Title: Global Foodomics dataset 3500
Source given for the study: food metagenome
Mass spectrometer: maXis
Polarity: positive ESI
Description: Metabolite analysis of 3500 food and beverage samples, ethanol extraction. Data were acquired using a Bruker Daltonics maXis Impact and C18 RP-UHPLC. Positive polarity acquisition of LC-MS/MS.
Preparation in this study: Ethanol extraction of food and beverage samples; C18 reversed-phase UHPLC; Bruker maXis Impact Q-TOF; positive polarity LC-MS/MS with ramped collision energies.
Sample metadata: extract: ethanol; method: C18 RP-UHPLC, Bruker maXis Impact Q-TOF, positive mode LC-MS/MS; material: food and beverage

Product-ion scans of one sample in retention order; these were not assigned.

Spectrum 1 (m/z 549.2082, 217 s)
137.0610 : 82 / 145.0770 : 999 / 146.0799 : 106 / 387.1496 : 154 / 549.2089 : 66

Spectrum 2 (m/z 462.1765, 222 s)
137.0608 : 205 / 248.0927 : 132 / 250.1083 : 527 / 251.1119 : 83 / 262.0716 : 68 / 276.0874 : 211 / 282.1341 : 54 / 294.0982 : 999 / 295.1014 : 161 / 308.1143 : 59 / 430.1508 : 41 / 462.1764 : 461

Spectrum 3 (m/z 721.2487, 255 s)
137.0607 : 999 / 138.0641 : 96 / 165.0557 : 223 / 287.0928 : 41 / 301.1071 : 69 / 423.1444 : 101

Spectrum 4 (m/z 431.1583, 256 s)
91.0554 : 94 / 119.0496 : 116 / 137.0605 : 999 / 138.0645 : 94 / 151.0404 : 91 / 165.0561 : 123 / 206.1185 : 220 / 220.1349 : 42 / 232.0970 : 43 / 271.0618 : 67 / 287.0558 : 42 / 369.1828 : 48 / 373.1280 : 50 / 386.1598 : 95 / 401.1210 : 185 / 402.1216 : 40

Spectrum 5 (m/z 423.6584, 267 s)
137.0607 : 67 / 151.0398 : 180 / 165.0556 : 999 / 166.0592 : 108 / 199.0976 : 44 / 331.1186 : 265 / 332.1221 : 61

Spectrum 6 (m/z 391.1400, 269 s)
91.0560 : 70 / 119.0521 : 88 / 137.0608 : 999 / 151.0408 : 162 / 151.0764 : 56 / 164.0724 : 43 / 165.0559 : 452 / 166.0575 : 50 / 178.0911 : 41 / 206.0816 : 65 / 331.1212 : 70

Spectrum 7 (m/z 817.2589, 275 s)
124.0876 : 132 / 137.0608 : 310 / 151.0398 : 244 / 165.0554 : 451 / 226.0874 : 149 / 227.0945 : 169 / 236.0912 : 121 / 258.0766 : 234 / 279.0916 : 853 / 290.0484 : 186 / 308.0597 : 710 / 322.0756 : 485 / 401.1220 : 161 / 413.1287 : 999 / 414.1291 : 231 / 436.1397 : 378 / 437.1441 : 133 / 450.1560 : 134 / 458.0915 : 133 / 472.1068 : 216 / 514.1161 : 141 / 623.1806 : 280 / 624.2440 : 146 / 637.1945 : 580 / 638.2007 : 259 / 638.2582 : 269 / 655.2042 : 234 / 656.2711 : 121

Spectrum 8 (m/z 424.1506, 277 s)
91.0555 : 159 / 119.0501 : 232 / 133.0643 : 61 / 137.0606 : 999 / 138.0638 : 81 / 145.0289 : 60 / 164.0721 : 42 / 165.0559 : 74 / 169.0868 : 55 / 177.0558 : 178 / 293.1268 : 56 / 325.1548 : 160 / 343.1631 : 44 / 351.1347 : 144 / 357.1817 : 76 / 383.1620 : 137

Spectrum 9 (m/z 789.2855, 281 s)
137.0605 : 362 / 164.0702 : 40 / 165.0553 : 107 / 167.0702 : 41 / 236.0922 : 519 / 237.0949 : 72 / 294.0984 : 81 / 296.1130 : 42 / 358.1306 : 124 / 403.1368 : 106 / 404.1402 : 71 / 405.1425 : 59 / 432.1654 : 191 / 433.1703 : 49 / 549.2233 : 236 / 550.2259 : 82 / 565.2549 : 91 / 591.2317 : 581 / 592.2371 : 171 / 593.2175 : 109 / 594.2139 : 57 / 655.2495 : 47 / 745.2949 : 999 / 746.2994 : 494 / 747.3033 : 183 / 789.2854 : 472

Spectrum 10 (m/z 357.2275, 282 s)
91.0557 : 159 / 119.0503 : 219 / 137.0605 : 999 / 138.0638 : 87 / 144.0455 : 226 / 146.0612 : 216 / 162.0556 : 130 / 165.0552 : 41 / 172.0403 : 134 / 176.0715 : 541 / 177.0747 : 64 / 178.0873 : 698 / 179.0906 : 83 / 190.0508 : 156 / 204.0664 : 497 / 205.0694 : 65 / 222.0770 : 313 / 223.0795 : 45

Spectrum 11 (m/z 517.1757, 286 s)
204.0448 : 61 / 240.1028 : 48 / 258.1130 : 50 / 272.1288 : 999 / 273.1324 : 183 / 303.1108 : 786 / 304.1143 : 143 / 425.1281 : 372 / 426.1335 : 187 / 427.1341 : 48 / 443.1385 : 50 / 457.1542 : 95 / 485.1492 : 127 / 517.1757 : 89

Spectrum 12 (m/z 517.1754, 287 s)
204.0444 : 55 / 240.1025 : 41 / 272.1289 : 999 / 273.1323 : 183 / 303.1108 : 808 / 304.1143 : 145 / 425.1283 : 286 / 426.1333 : 155 / 443.1384 : 45 / 457.1546 : 79 / 485.1493 : 93 / 517.1753 : 71

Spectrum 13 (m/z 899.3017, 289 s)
137.0605 : 388 / 151.0394 : 96 / 165.0556 : 775 / 269.0819 : 96 / 271.0971 : 999 / 272.1010 : 153 / 289.1078 : 346 / 329.0665 : 106 / 358.1288 : 130 / 421.1287 : 500 / 422.1315 : 142 / 433.1501 : 97 / 453.1547 : 317 / 463.1406 : 214 / 481.1508 : 165 / 494.1810 : 152 / 495.1659 : 851 / 496.1687 : 261 / 513.1751 : 90 / 517.1758 : 178 / 518.1782 : 120 / 704.2326 : 606 / 705.2344 : 245 / 718.2485 : 887 / 719.2510 : 387 / 720.2534 : 105 / 736.2589 : 508 / 737.2633 : 189

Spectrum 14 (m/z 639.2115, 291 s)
204.0443 : 51 / 240.1027 : 128 / 258.1134 : 999 / 259.1166 : 173 / 289.0952 : 477 / 290.0988 : 85 / 425.1285 : 338 / 426.1320 : 96 / 443.1393 : 441 / 444.1423 : 116 / 452.1707 : 71 / 621.2003 : 74 / 639.2114 : 427

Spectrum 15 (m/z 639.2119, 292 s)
137.0603 : 47 / 204.0448 : 58 / 240.1026 : 118 / 258.1133 : 999 / 259.1164 : 173 / 289.0951 : 495 / 290.0990 : 80 / 425.1288 : 286 / 426.1327 : 81 / 443.1391 : 365 / 444.1418 : 103 / 452.1711 : 65 / 621.2004 : 54 / 639.2114 : 291

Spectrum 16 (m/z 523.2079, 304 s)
91.0553 : 55 / 119.0503 : 109 / 137.0607 : 999 / 138.0632 : 101 / 165.0560 : 58 / 279.1148 : 79 / 283.1444 : 40 / 311.1397 : 426 / 312.1407 : 68 / 323.1046 : 66 / 329.1505 : 421 / 330.1534 : 76 / 337.1192 : 188 / 343.1658 : 959 / 344.1694 : 219 / 355.1303 : 238 / 356.1320 : 44 / 369.1455 : 686 / 370.1487 : 123 / 523.2064 : 333

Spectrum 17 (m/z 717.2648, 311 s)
137.0607 : 510 / 138.0638 : 48 / 325.1558 : 54 / 343.1658 : 47 / 351.1353 : 59 / 357.1821 : 298 / 358.1846 : 60 / 369.1458 : 161 / 370.1483 : 40 / 383.1613 : 400 / 384.1640 : 99 / 395.1245 : 96 / 409.1405 : 114 / 410.1447 : 28 / 505.1973 : 37 / 509.1929 : 122 / 510.1951 : 33 / 537.2238 : 660 / 538.2266 : 230 / 539.2295 : 38 / 549.1878 : 110 / 550.1897 : 40 / 551.2008 : 40 / 563.2029 : 629 / 564.2060 : 214 / 565.2087 : 42 / 645.2437 : 81 / 717.2652 : 999

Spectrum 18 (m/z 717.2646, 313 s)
137.0607 : 999 / 138.0639 : 102 / 165.0562 : 111 / 177.0556 : 253 / 329.1493 : 87 / 351.1323 : 62 / 355.1279 : 77 / 357.1830 : 228 / 369.1449 : 118 / 373.1409 : 141 / 383.1612 : 337 / 384.1623 : 98 / 395.1236 : 97 / 409.1371 : 88 / 491.1832 : 185 / 492.1837 : 74 / 509.1924 : 939 / 510.1963 : 220 / 537.2234 : 449 / 538.2271 : 157 / 549.1881 : 68 / 551.2038 : 218 / 563.2025 : 437 / 564.2073 : 180 / 645.2432 : 623 / 646.2477 : 190 / 687.2538 : 74 / 717.2638 : 639

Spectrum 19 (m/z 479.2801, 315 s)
91.0555 : 65 / 119.0518 : 120 / 137.0609 : 999 / 137.0960 : 222 / 164.0723 : 767 / 165.0746 : 117 / 178.0876 : 234 / 190.0865 : 85 / 204.0661 : 74 / 222.0776 : 292 / 227.1464 : 79 / 245.1558 : 199 / 253.1594 : 78 / 259.1311 : 76 / 269.1537 : 204 / 286.1056 : 146 / 287.1656 : 97 / 296.1307 : 87 / 298.1434 : 127 / 300.1597 : 84 / 310.1123 : 80 / 312.1216 : 65 / 324.1262 : 100 / 326.1412 : 175 / 342.1338 : 71 / 344.1488 : 71 / 419.2212 : 128 / 433.2770 : 68

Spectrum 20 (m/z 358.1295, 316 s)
91.0557 : 178 / 119.0501 : 251 / 137.0606 : 999 / 138.0646 : 66 / 165.0560 : 86 / 178.0871 : 49 / 190.0876 : 81 / 204.0657 : 134 / 323.1388 : 70 / 355.1655 : 109

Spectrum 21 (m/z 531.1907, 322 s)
137.0606 : 59 / 204.0436 : 44 / 240.1040 : 43 / 272.1285 : 999 / 273.1324 : 173 / 303.1110 : 504 / 304.1133 : 101 / 457.1519 : 54 / 531.1910 : 124

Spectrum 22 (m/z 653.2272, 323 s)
204.0448 : 41 / 240.1029 : 106 / 272.1291 : 999 / 273.1327 : 187 / 303.1111 : 396 / 304.1146 : 72 / 425.1287 : 310 / 426.1324 : 84 / 457.1548 : 359 / 458.1581 : 99 / 466.1859 : 54 / 621.2008 : 73 / 653.2276 : 353

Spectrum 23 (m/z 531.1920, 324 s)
204.0435 : 61 / 240.1025 : 50 / 272.1290 : 999 / 273.1324 : 189 / 303.1119 : 485 / 304.1142 : 80 / 457.1551 : 58 / 529.3415 : 45 / 531.1932 : 106

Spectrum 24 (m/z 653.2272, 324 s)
240.1030 : 95 / 272.1292 : 999 / 273.1324 : 188 / 303.1111 : 384 / 304.1142 : 69 / 425.1288 : 252 / 426.1320 : 72 / 457.1549 : 328 / 458.1581 : 90 / 466.1859 : 51 / 621.2009 : 59 / 653.2273 : 300

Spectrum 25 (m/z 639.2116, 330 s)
124.0879 : 136 / 137.0608 : 225 / 204.0445 : 90 / 226.0878 : 107 / 240.1029 : 999 / 241.1062 : 177 / 258.1138 : 125 / 271.0853 : 99 / 318.1344 : 192 / 352.1559 : 93 / 361.1667 : 56 / 374.1403 : 43 / 376.1550 : 162 / 425.1288 : 309 / 426.1314 : 84 / 434.1608 : 65 / 453.1795 : 77 / 471.1341 : 55 / 607.1865 : 68 / 639.2116 : 673

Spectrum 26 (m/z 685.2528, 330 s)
137.0599 : 687 / 165.0544 : 213 / 204.0440 : 331 / 214.0867 : 731 / 225.0772 : 135 / 235.1703 : 124 / 240.1032 : 835 / 241.1049 : 148 / 272.1285 : 260 / 275.1995 : 158 / 279.0926 : 389 / 347.1805 : 147 / 353.2324 : 129 / 365.2328 : 439 / 399.1152 : 334 / 408.1452 : 707 / 409.1459 : 178 / 425.1272 : 905 / 426.1268 : 240 / 434.1578 : 303 / 436.1751 : 194 / 439.1292 : 139 / 457.1582 : 238 / 547.1674 : 148 / 595.1858 : 182 / 621.2047 : 626 / 622.2012 : 221 / 685.2543 : 999

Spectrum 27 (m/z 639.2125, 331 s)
124.0880 : 139 / 136.0531 : 45 / 137.0606 : 209 / 204.0448 : 81 / 216.1024 : 42 / 226.0876 : 130 / 240.1028 : 999 / 241.1062 : 177 / 258.1133 : 129 / 271.0849 : 101 / 318.1344 : 189 / 319.1381 : 41 / 352.1546 : 98 / 361.1655 : 54 / 374.1400 : 50 / 376.1553 : 168 / 377.1592 : 43 / 425.1283 : 296 / 426.1321 : 73 / 434.1601 : 63 / 453.1788 : 62 / 639.2117 : 512

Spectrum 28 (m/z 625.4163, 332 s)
477.9895 : 49 / 540.0060 : 124 / 558.0169 : 45 / 622.0285 : 999 / 623.0317 : 264

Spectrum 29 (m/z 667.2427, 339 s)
204.0451 : 41 / 240.1028 : 91 / 242.1187 : 43 / 286.1445 : 999 / 287.1482 : 201 / 317.1269 : 367 / 318.1305 : 73 / 425.1285 : 240 / 426.1312 : 67 / 471.1705 : 291 / 472.1739 : 83 / 480.2017 : 42 / 621.2014 : 57 / 667.2432 : 305

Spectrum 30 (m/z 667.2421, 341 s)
240.1025 : 69 / 242.1178 : 43 / 286.1446 : 999 / 287.1480 : 191 / 317.1263 : 354 / 318.1305 : 75 / 359.1833 : 51 / 425.1273 : 169 / 426.1313 : 49 / 471.1700 : 245 / 472.1731 : 71 / 667.2423 : 221

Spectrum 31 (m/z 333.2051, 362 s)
81.0716 : 25 / 93.0711 : 31 / 95.0860 : 33 / 105.0706 : 18 / 107.0863 : 31 / 109.1020 : 24 / 133.1010 : 25 / 135.0826 : 13 / 135.1186 : 23 / 137.0596 : 14 / 137.1324 : 15 / 149.1311 : 13 / 177.1650 : 13 / 331.1901 : 21 / 333.2047 : 999

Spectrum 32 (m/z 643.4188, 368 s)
331.1888 : 119 / 333.2045 : 999 / 334.2080 : 200 / 335.2154 : 49

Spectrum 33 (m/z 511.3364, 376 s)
109.1015 : 33 / 133.0992 : 43 / 137.0586 : 27 / 147.1193 : 28 / 149.0950 : 32 / 149.1307 : 21 / 151.0404 : 22 / 159.1188 : 26 / 161.0969 : 23 / 187.1504 : 28 / 189.1679 : 27 / 197.1299 : 20 / 205.1578 : 23 / 217.1602 : 20 / 241.1062 : 48 / 259.2025 : 23 / 261.1491 : 34 / 411.2600 : 23 / 427.2848 : 24 / 493.3361 : 23 / 508.3398 : 22 / 509.3255 : 124 / 511.3379 : 999

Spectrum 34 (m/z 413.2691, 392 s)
285.0401 : 148 / 299.0549 : 188 / 337.1069 : 96 / 341.1025 : 182 / 355.1181 : 999 / 356.1212 : 235

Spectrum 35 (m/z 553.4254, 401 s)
95.0872 : 58 / 109.1021 : 53 / 119.0861 : 71 / 121.1022 : 60 / 131.0867 : 59 / 133.1024 : 92 / 145.1023 : 117 / 147.1175 : 76 / 157.1018 : 73 / 159.1176 : 95 / 171.1176 : 85 / 173.1341 : 89 / 185.1331 : 80 / 187.1490 : 63 / 199.1491 : 66 / 213.1647 : 58 / 227.1800 : 51 / 277.2161 : 63 / 289.2167 : 53 / 303.2323 : 58 / 327.2326 : 69 / 341.2487 : 85 / 355.2624 : 58 / 369.2791 : 102 / 483.3479 : 60 / 517.4030 : 63 / 535.4143 : 130 / 553.4248 : 999

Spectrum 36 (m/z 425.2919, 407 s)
299.0556 : 192 / 337.1072 : 124 / 355.1183 : 999 / 356.1213 : 49

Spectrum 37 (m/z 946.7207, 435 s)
189.1648 : 167 / 191.1796 : 43 / 203.1803 : 215 / 205.1596 : 264 / 207.1750 : 202 / 249.1861 : 141 / 391.3378 : 52 / 409.3474 : 999 / 410.3508 : 294 / 411.3559 : 58 / 427.3578 : 245 / 428.3609 : 74 / 437.3421 : 270 / 438.3461 : 80 / 455.3521 : 142 / 456.3558 : 44 / 473.3627 : 53

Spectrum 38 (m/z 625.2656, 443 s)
477.9905 : 43 / 508.2477 : 40 / 540.0048 : 118 / 552.2366 : 242 / 553.2423 : 88 / 558.0149 : 50 / 565.2443 : 67 / 579.2599 : 91 / 580.2632 : 41 / 581.2759 : 172 / 582.2780 : 56 / 622.0285 : 999 / 623.0318 : 235 / 623.2875 : 78 / 625.2655 : 686

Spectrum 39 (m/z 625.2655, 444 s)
477.9895 : 50 / 540.0062 : 122 / 552.2364 : 80 / 558.0170 : 43 / 581.2779 : 48 / 622.0287 : 999 / 623.0322 : 250 / 625.2659 : 207

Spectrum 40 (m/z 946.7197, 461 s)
203.1797 : 50 / 207.1759 : 95 / 247.1702 : 113 / 409.3466 : 56 / 427.3582 : 999 / 428.3614 : 280 / 437.3428 : 135 / 455.3519 : 128 / 456.3559 : 44 / 473.3632 : 850 / 474.3667 : 249 / 475.3700 : 60

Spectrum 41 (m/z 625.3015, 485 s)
477.9891 : 53 / 540.0061 : 137 / 558.0151 : 47 / 622.0283 : 999 / 623.0311 : 257 / 625.3026 : 52

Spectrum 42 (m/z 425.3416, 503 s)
95.0870 : 51 / 109.1025 : 55 / 121.1017 : 95 / 147.1185 : 54 / 163.1514 : 72 / 175.1418 : 45 / 177.1616 : 45 / 189.1645 : 65 / 191.1819 : 47 / 201.1288 : 58 / 203.1452 : 164 / 203.1796 : 76 / 205.1609 : 203 / 229.2009 : 49 / 241.1957 : 45 / 243.2103 : 47 / 271.2064 : 63 / 407.3330 : 90 / 408.3361 : 47 / 423.3235 : 47 / 425.3411 : 999

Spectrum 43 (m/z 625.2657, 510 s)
477.9901 : 53 / 538.2579 : 124 / 539.2617 : 46 / 540.0052 : 132 / 558.0147 : 50 / 565.2452 : 94 / 566.2489 : 63 / 622.0287 : 999 / 623.0323 : 243 / 625.2659 : 223

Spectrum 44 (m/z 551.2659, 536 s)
109.1047 : 33 / 119.0844 : 33 / 123.1177 : 34 / 223.0644 : 80 / 225.0447 : 33 / 253.2147 : 42 / 285.0086 : 42 / 299.0632 : 65 / 355.0730 : 90 / 356.0692 : 48 / 463.2087 : 71 / 476.2204 : 204 / 477.2267 : 50 / 477.2571 : 46 / 503.2450 : 101 / 504.2436 : 90 / 507.2762 : 68 / 508.2796 : 50 / 521.2486 : 105 / 522.2529 : 54 / 549.2482 : 818 / 549.3790 : 76 / 551.2637 : 999

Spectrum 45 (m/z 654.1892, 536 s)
494.1527 : 138 / 495.1555 : 40 / 496.1477 : 53 / 520.1335 : 77 / 521.1403 : 57 / 522.1376 : 69 / 594.1683 : 999 / 595.1705 : 395 / 596.1676 : 444 / 597.1690 : 109 / 654.1855 : 59

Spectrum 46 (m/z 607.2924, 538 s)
147.1191 : 8 / 315.1936 : 19 / 317.2108 : 16 / 331.1880 : 6 / 333.2049 : 16 / 349.1990 : 12 / 447.2150 : 12 / 460.2224 : 16 / 461.2351 : 8 / 462.2390 : 9 / 506.2337 : 10 / 519.2563 : 6 / 533.2542 : 135 / 534.2599 : 55 / 535.2693 : 106 / 536.2730 : 41 / 550.2541 : 19 / 551.2560 : 9 / 578.2505 : 5 / 579.2609 : 6 / 579.3058 : 7 / 591.4023 : 13 / 604.4344 : 12 / 605.4392 : 40 / 607.2913 : 999

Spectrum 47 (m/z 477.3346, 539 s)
133.1039 : 40 / 135.1113 : 30 / 147.1186 : 33 / 159.1198 : 32 / 175.1485 : 34 / 201.1653 : 45 / 475.3195 : 362 / 477.3338 : 999

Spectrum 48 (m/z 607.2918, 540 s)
315.1945 : 130 / 317.2105 : 125 / 327.2307 : 27 / 331.1884 : 53 / 333.2049 : 189 / 334.2076 : 33 / 335.2191 : 36 / 349.1990 : 63 / 350.2012 : 27 / 533.2535 : 116 / 534.2623 : 57 / 535.2682 : 109 / 536.2689 : 41 / 587.4309 : 26 / 591.4037 : 72 / 592.4054 : 29 / 604.4286 : 40 / 605.4385 : 605 / 607.2910 : 999

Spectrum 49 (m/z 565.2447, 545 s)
282.2815 : 64 / 310.3119 : 62 / 507.2751 : 41 / 535.2703 : 258 / 536.2740 : 101 / 563.2652 : 999

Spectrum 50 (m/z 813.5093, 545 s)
135.1166 : 8 / 159.1167 : 5 / 161.1316 : 5 / 184.0742 : 36 / 184.9522 : 6 / 203.1783 : 6 / 259.2069 : 5 / 317.2098 : 6 / 333.2477 : 9 / 335.2527 : 5 / 336.2573 : 6 / 341.3045 : 12 / 381.3031 : 8 / 439.3625 : 8 / 451.3192 : 12 / 453.3242 : 9 / 457.3317 : 5 / 459.3384 : 7 / 519.2950 : 67 / 520.2957 : 17 / 535.2893 : 62 / 536.2958 : 17 / 651.4574 : 6 / 810.5648 : 7 / 811.4943 : 17 / 811.5753 : 8 / 813.5115 : 999

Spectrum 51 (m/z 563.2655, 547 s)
282.2798 : 20 / 310.3119 : 20 / 421.2395 : 30 / 433.2045 : 26 / 447.2197 : 20 / 448.2236 : 16 / 449.2336 : 18 / 461.1981 : 27 / 475.2149 : 21 / 476.2176 : 12 / 503.2461 : 17 / 507.2757 : 64 / 508.2778 : 25 / 531.2381 : 26 / 535.2704 : 295 / 536.2738 : 110 / 537.2783 : 19 / 563.2653 : 999
